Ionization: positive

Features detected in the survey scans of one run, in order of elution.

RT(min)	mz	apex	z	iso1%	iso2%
17.20	273.167	1.2e2	-	-	-
17.20	558.484	1.1e2	-	-	-
17.20	664.663	9.8e1	-	-	-
17.20	474.389	6.7e1	-	-	-
17.20	472.381	5.7e1	-	-	-
17.20	723.618	5.1e1	-	-	-
17.20	369.315	3.9e1	-	-	-
17.20	373.225	3.3e1	-	-	-
17.21	463.396	1.2e2	-	-	-
17.21	537.505	1.2e2	-	-	-
17.21	335.278	1.2e2	-	-	-
17.21	517.439	1.2e2	-	-	-
17.21	568.571	1.1e2	-	-	-
17.21	660.629	1.1e2	-	-	-
17.21	407.334	9.6e1	-	-	-
17.21	380.330	8.6e1	-	-	-
17.21	687.591	8.0e1	-	-	-
17.21	397.337	7.5e1	-	-	-
17.21	489.339	7.2e1	-	-	-
17.21	725.623	6.6e1	-	-	-
17.21	498.504	6.5e1	-	-	-
17.21	471.359	6.5e1	-	-	-
17.21	336.290	4.7e1	-	-	-
17.21	570.593	4.4e1	-	-	-
17.21	427.396	4.4e1	-	-	-
17.21	505.325	4.4e1	-	-	-
17.22	699.597	1.2e2	-	-	-
17.22	503.424	1.2e2	-	-	-
17.22	569.473	1.2e2	-	-	-
17.22	415.304	1.1e2	-	-	-
17.22	657.561	1.0e2	-	-	-
17.22	541.439	9.2e1	-	-	-
17.22	499.394	8.9e1	-	-	-
17.22	609.612	8.6e1	-	-	-
17.22	526.531	8.5e1	-	-	-
17.22	435.359	7.3e1	-	-	-
17.22	403.305	6.3e1	-	-	-
17.22	367.313	5.5e1	-	-	-
17.22	788.626	5.3e1	-	-	-
17.22	349.298	3.6e1	-	-	-
17.22	506.460	1.2e2	-	-	-
17.22	599.511	1.1e2	-	-	-
17.22	408.356	8.8e1	-	-	-
17.22	722.600	5.6e1	-	-	-
17.22	215.126	4.3e1	-	-	-
17.22	398.363	4.1e1	-	-	-
17.23	640.572	1.2e2	-	-	-
17.23	506.454	1.2e2	-	-	-
17.23	451.386	1.0e2	-	-	-
17.23	453.406	1.0e2	-	-	-
17.23	624.632	9.7e1	1	55	-
17.23	464.409	9.6e1	-	-	-
17.23	712.625	9.2e1	-	-	-
17.23	417.306	8.2e1	-	-	-
17.23	644.487	7.9e1	-	-	-
17.23	680.594	7.6e1	-	-	-
17.23	102.091	7.0e1	-	-	-
17.23	704.696	6.7e1	-	-	-
17.23	359.232	4.4e1	-	-	-
17.23	470.463	3.9e1	-	-	-
17.23	327.249	3.6e1	-	-	-
17.23	684.216	3.4e1	-	-	-
17.24	491.422	1.2e2	-	-	-
17.24	505.442	1.2e2	-	-	-
17.24	629.540	1.1e2	-	-	-
17.24	475.397	1.1e2	-	-	-
17.24	461.380	1.1e2	-	-	-
17.24	394.342	8.9e1	-	-	-
17.24	437.371	8.9e1	-	-	-
17.24	533.367	7.6e1	-	-	-
17.24	575.421	7.1e1	-	-	-
17.24	637.646	5.8e1	-	-	-
17.24	291.250	4.5e1	-	-	-
17.24	708.710	4.4e1	-	-	-
17.24	718.544	4.1e1	-	-	-
17.24	832.259	3.7e1	-	-	-
17.25	526.523	1.1e2	-	-	-
17.25	492.434	1.0e2	-	-	-
17.25	443.336	1.0e2	-	-	-
17.25	380.325	9.7e1	-	-	-
17.25	663.637	7.1e1	-	-	-
17.25	747.572	6.6e1	-	-	-
17.25	730.583	5.5e1	-	-	-
17.25	569.585	5.3e1	-	-	-
17.25	537.173	4.2e1	-	-	-
17.25	416.304	3.9e1	-	-	-
17.25	635.421	3.2e1	-	-	-
17.26	521.471	1.2e2	-	-	-
17.26	616.465	8.5e1	-	-	-
17.26	595.497	6.9e1	-	-	-
17.26	322.292	5.4e1	-	-	-
17.26	525.404	5.0e1	-	-	-
17.27	619.569	1.2e2	-	-	-
17.27	273.168	1.1e2	-	-	-
17.27	654.587	1.0e2	-	-	-
17.27	635.607	9.4e1	-	-	-
17.27	703.551	8.3e1	-	-	-
17.27	671.574	8.2e1	-	-	-
17.27	716.702	5.0e1	-	-	-
17.27	547.387	4.9e1	-	-	-
